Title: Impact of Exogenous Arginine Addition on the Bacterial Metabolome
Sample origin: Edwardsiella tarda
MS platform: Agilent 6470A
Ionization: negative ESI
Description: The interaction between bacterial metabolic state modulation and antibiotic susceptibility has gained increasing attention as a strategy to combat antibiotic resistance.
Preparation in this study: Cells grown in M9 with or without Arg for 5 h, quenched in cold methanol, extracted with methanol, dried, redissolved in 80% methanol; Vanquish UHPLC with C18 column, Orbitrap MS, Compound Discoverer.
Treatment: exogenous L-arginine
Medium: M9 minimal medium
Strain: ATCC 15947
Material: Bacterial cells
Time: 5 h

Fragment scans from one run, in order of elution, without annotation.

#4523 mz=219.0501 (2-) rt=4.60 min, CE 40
strong (>30%): 129.8662 160.8593 161.8558 184.8750 201.8339 221.5708 221.5964
medium (5-30%): 53.1353 54.9599 57.9770 87.9243 89.0230 127.8681 159.8588 174.8630 189.8493 235.7609 296.8047 416.1450 428.1497

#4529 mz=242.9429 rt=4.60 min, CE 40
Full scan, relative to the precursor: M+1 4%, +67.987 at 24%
strong (>30%): 146.9600 174.9550
medium (5-30%): 116.9271 118.9651 220.9392
weak (<5%): 152.8242

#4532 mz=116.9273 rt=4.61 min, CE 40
strong (>30%): 116.9277
medium (5-30%): 99.9246
weak (<5%): 73.0283 100.9248

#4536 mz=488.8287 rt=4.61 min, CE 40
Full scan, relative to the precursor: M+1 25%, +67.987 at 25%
strong (>30%): 51.8768 89.6315 98.5637 100.7976 102.9480 118.2134 168.2710 220.5954 220.6219 303.4456 352.8533
medium (5-30%): 134.8768 198.7112

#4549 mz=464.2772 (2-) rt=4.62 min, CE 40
strong (>30%): 68.6194 74.6376 107.4323 136.6724 214.1133 214.8963 218.4479 218.4934 224.8301 247.3723 267.2333 459.1705 464.2790
medium (5-30%): 65.9688

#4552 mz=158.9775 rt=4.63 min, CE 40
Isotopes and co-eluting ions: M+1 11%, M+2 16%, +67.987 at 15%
strong (>30%): 102.9876 130.9825
medium (5-30%): 70.9976 86.9925 97.0647 114.9874 127.8690 158.9774
weak (<5%): 68.9945 71.0127 83.0127 87.0079 92.9947 99.0078 99.9249 103.9890 103.9979 115.0756 122.8930 124.8905 131.9834 141.8679

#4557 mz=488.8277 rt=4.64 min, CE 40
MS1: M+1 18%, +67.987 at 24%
strong (>30%): 57.4360 146.9381 221.5673 221.5942 352.8570 486.8152
medium (5-30%): 148.2948 223.4386 281.3923

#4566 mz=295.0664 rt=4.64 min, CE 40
strong (>30%): 219.1067
medium (5-30%): 58.3844 67.1077 102.2242 131.4791 158.9778 243.5852 282.8307

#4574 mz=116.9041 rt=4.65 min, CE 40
strong (>30%): 99.9246
medium (5-30%): 100.9247
weak (<5%): 73.0282 116.9004

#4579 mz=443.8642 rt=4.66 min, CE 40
strong (>30%): 220.0409 220.0672
medium (5-30%): 97.0499 363.9944

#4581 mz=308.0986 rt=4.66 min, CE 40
strong (>30%): 87.0076 87.9243 103.9192 181.8967 183.9123 193.8603 243.8804 249.8120 261.8911
medium (5-30%): 150.9191 217.8617 233.1747

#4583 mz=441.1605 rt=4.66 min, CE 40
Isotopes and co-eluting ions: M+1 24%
strong (>30%): 96.9522 224.8098 224.8315 369.8024

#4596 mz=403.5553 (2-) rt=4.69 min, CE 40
strong (>30%): 78.9578 223.0524 267.2334
medium (5-30%): 57.3585 58.4092 76.4506 78.3517 105.2557 134.0464 144.4813 152.9947 167.3654 215.3777 243.8796 303.0734 309.6830 514.5268 727.9135

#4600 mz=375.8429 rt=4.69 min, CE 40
strong (>30%): 110.9019 181.8966 183.9128 219.2363 224.8257 239.9037
medium (5-30%): 224.8030

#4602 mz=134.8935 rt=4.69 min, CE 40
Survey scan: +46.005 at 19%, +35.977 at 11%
strong (>30%): 134.8935
weak (<5%): 58.9646 99.9245 117.9177

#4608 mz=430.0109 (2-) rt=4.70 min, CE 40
strong (>30%): 78.9577 218.9886
medium (5-30%): 76.5375 78.2210 88.6340 146.8780 219.0154 279.6127 282.2604 303.4590 317.3081 395.7046 405.7781 558.2266 744.6168

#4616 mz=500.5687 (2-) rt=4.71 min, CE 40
strong (>30%): 78.9577 134.0461 150.0413 425.0431
medium (5-30%): 84.8755 120.5415 131.1907 158.9259 194.0934 289.3171 303.4378 336.7304 660.0206 695.2365

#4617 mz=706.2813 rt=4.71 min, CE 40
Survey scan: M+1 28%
strong (>30%): 128.0339 219.9068 609.2546
medium (5-30%): 50.4864 53.2051 57.6477 59.6216 69.6751 91.4391 103.1634 127.2517

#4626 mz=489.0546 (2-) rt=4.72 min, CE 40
strong (>30%): 78.9579 111.0180 134.0462 150.0416 221.1975 221.2234 352.8552 489.0599
medium (5-30%): 77.5342 93.5536 95.8035 115.7061 133.0144 203.4777 498.5455

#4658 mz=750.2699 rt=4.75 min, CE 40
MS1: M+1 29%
strong (>30%): 128.0343
medium (5-30%): 59.9372 102.0548 146.0444 281.7956 338.7010 732.2644 750.2699

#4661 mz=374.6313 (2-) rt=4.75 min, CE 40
strong (>30%): 128.0339 221.4398 365.6262
medium (5-30%): 53.3144 73.6955 74.8673 78.9578 127.7189 152.7551 197.4956 214.4471 306.0039

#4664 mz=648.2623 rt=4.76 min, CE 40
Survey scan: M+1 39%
strong (>30%): 128.0340 146.0448 224.8202 648.2679
medium (5-30%): 65.0433 115.9977 197.8518 224.7956 224.8420

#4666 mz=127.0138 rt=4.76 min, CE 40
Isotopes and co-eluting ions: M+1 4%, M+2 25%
strong (>30%): 127.0135
medium (5-30%): 86.0237 99.0075
weak (<5%): 55.0176 82.9325 83.0127 85.0283 100.0395 101.9314

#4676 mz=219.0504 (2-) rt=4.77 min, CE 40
strong (>30%): 89.0234 99.9246 127.8696 129.8657 160.8602 161.8562 172.9770 184.8766 201.8340 221.9283
medium (5-30%): 66.0595 74.4743 74.5809 80.9170 87.2161 157.0941 182.8971 232.3143 307.9637

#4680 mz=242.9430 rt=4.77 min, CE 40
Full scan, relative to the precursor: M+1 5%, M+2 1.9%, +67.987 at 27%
strong (>30%): 146.9601 174.9551
medium (5-30%): 118.9646 220.2218 220.2478
weak (<5%): 87.0081 165.8503

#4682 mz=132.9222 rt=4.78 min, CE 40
strong (>30%): 115.9195
medium (5-30%): 116.9192 132.9224
weak (<5%): 75.0075 100.9324 107.0350 117.9185

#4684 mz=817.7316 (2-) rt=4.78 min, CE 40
strong (>30%): 140.0108 657.6945 767.7236 768.2297 817.7304
medium (5-30%): 113.0228 132.0438 179.0557 182.0216 196.2454 210.6245 220.9177 220.9442 221.0650 242.0422 383.1235 432.2329 453.8207 627.6838 636.6892 668.1788 708.7189 758.7141 808.7327 965.0400 992.2792 1083.9293 1136.3420 1318.2438 1594.0632

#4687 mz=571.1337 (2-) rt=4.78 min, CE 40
strong (>30%): 571.1339
medium (5-30%): 93.3403 96.9684 110.0350 110.7755 110.8684 111.0187 118.1022 134.0462 146.7526 150.0415 158.9247 173.2137 175.5299 211.0034 223.1671 310.8246 332.6094 402.9955

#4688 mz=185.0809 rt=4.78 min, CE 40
strong (>30%): 116.9273
medium (5-30%): 99.9245 117.9274 140.8984 156.8936
weak (<5%): 50.9100 57.0132 59.0128 73.9794 96.9588 110.8953 117.0182 121.0090 122.9745 138.8895 141.0910 156.9551 158.9033 164.9964 166.9089 170.0208 181.8963 185.0803

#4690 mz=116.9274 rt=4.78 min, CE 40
strong (>30%): 116.9276
medium (5-30%): 99.9246
weak (<5%): 73.0281 100.9247

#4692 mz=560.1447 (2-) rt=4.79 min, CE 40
strong (>30%): 78.9578 158.9243 560.1448
medium (5-30%): 96.9684 111.0186 272.9564 384.9843 402.9950 532.2254 717.2990
weak (<5%): 88.0389 98.0593 126.0545 127.0498 128.0337 129.0654 154.0975 171.0766 174.9784 176.9347 222.4380 238.1197 272.1249 282.1083 282.2957 290.9682 305.0156 323.0286 371.1562 389.1653 389.9126 406.7365 438.1076 443.1741 551.1417 797.2637

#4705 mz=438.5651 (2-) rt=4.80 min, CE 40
strong (>30%): 78.9578 111.0187 134.0462 217.7922
medium (5-30%): 105.0343 110.0350 120.3474 211.0005 217.8192 228.6340 291.4962 333.2560 346.0558 438.5682 529.9096

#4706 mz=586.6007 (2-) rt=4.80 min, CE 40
strong (>30%): 96.9684 111.0190 117.1365 150.0409 158.9238 161.0873 193.6839 230.8552 303.4453 335.9552 402.9926 413.9084 456.9102 529.0728 564.6075 565.1072 586.6017 694.7173 926.9001

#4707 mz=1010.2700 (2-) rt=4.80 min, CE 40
strong (>30%): 140.0105 1010.2701
medium (5-30%): 182.0214 242.0428 303.4497 960.2609 960.7585 992.2675 1001.2655 1001.7662 1002.2692 1478.4487
weak (<5%): 171.2989 197.7922 240.9641 268.0589 383.1170 545.1708 660.7712 668.1876 695.6121 770.1934 800.2350 951.2606 1038.2762

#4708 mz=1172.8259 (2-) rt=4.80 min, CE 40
strong (>30%): 217.7446 1163.3167 1163.8114 1172.8184
medium (5-30%): 182.0212 217.7187 221.0657 242.0429 268.0582 383.1199 962.2726 1113.3105 1122.3092 1122.8148 1154.3130 1154.8093 1155.3035 1164.3303
weak (<5%): 161.0443 194.6537 195.5070 211.6492 241.3439 830.2329 1123.3267 1164.8149 1212.4242 2084.5454 2116.7520 2300.8320 2303.5757

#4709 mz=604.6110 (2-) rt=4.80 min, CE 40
strong (>30%): 111.0186 134.0456 604.6085
medium (5-30%): 88.6734 96.9680 99.9233 110.9035 138.0663 211.0003 244.5626 303.4396 558.1298 694.7948 873.6352 914.5659 1059.3441 1094.8256

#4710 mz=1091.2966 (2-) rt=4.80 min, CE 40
strong (>30%): 1082.2859 1091.2964
medium (5-30%): 182.0209 242.0426 303.4491 1041.2848 1041.7910 1073.2773 1082.8016
weak (<5%): 221.0648 268.0585 304.0493 383.1190 467.0589 507.7401 881.2519 1032.2700 1073.7643 1873.8123

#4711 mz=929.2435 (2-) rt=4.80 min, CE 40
strong (>30%): 140.0105 929.2427
medium (5-30%): 182.0211 242.0427 879.2347 879.7330 911.2303 920.2385 920.7369
weak (<5%): 221.0660 228.7594 268.0597 303.4627 541.6481 612.0046 936.7811 1157.3850

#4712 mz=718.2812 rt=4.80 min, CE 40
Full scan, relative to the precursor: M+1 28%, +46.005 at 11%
strong (>30%): 128.0345 146.0443 224.8302 621.2568
medium (5-30%): 51.9842 87.8914 96.9956 120.0301 213.1408 224.8083 291.7862 301.1722 379.0390

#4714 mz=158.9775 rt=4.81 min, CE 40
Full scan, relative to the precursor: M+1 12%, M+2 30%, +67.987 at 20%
strong (>30%): 102.9875 130.9825
medium (5-30%): 70.9975 86.9925
weak (<5%): 57.0332 59.0127 61.9870 68.9944 75.0036 92.9944 95.0493 97.0644 99.0077 103.9880 108.9438 114.9874 115.0755 130.9540 131.9837 158.9778
